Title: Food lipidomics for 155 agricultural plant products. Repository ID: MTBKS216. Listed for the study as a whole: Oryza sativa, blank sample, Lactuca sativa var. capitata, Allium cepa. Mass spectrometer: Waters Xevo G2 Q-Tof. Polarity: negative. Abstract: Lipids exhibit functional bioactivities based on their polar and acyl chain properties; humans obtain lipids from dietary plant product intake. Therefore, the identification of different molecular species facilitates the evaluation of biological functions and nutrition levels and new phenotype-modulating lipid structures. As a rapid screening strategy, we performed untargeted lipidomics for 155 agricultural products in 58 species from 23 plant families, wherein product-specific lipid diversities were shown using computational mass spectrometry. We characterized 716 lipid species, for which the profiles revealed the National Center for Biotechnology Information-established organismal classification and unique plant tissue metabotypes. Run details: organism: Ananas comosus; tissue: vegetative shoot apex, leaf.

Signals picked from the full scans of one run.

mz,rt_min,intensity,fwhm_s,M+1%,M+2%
288.749,12.45,4.7e2,1,-,-
130.995,12.45,2.8e2,2,-,-
430.637,12.46,8.0e2,1,-,-
197.810,12.46,6.2e2,2,-,-
144.878,12.46,5.8e2,3,-,-
119.947,12.46,2.2e2,3,-,-
257.820,12.46,2.6e2,2,-,-
142.883,12.47,3.6e2,7,-,-
144.883,12.48,4.2e2,2,-,-
698.483,12.48,3.2e2,1,-,-
699.494,12.48,2.9e2,4,-,-
673.487,12.48,2.6e2,2,-,-
167.887,12.49,2.5e2,2,-,-
485.273,12.49,2.9e2,1,-,-
672.459,12.49,2.7e2,2,-,-
221.842,12.49,2.7e2,2,-,-
121.042,12.50,2.6e2,2,-,-
187.944,12.50,2.5e2,2,-,-
197.805,12.50,4.3e2,1,-,-
133.016,12.51,6.3e2,1,-,-
199.805,12.51,3.8e2,3,-,-
115.006,12.51,2.1e2,2,-,-
671.459,12.51,6.4e2,2,-,-
221.847,12.52,1.9e2,2,-,-
697.476,12.52,2.9e2,3,-,-
195.809,12.52,2.7e2,1,-,-
344.188,12.52,2.3e2,2,-,-
322.714,12.53,7.8e2,2,-,-
181.944,12.53,2.4e2,1,-,-
696.462,12.54,1.9e2,2,-,-
101.934,12.54,3.9e2,2,-,-
243.954,12.55,3.6e2,3,-,-
197.809,12.55,3.4e2,3,-,-
669.464,12.55,2.5e2,3,-,-
133.014,12.55,5.3e2,2,-,-
106.039,12.55,3.6e2,2,-,-
144.880,12.56,5.4e2,5,-,-
322.713,12.57,5.6e2,2,-,-
142.890,12.57,2.5e2,2,-,-
101.931,12.57,2.1e2,3,-,-
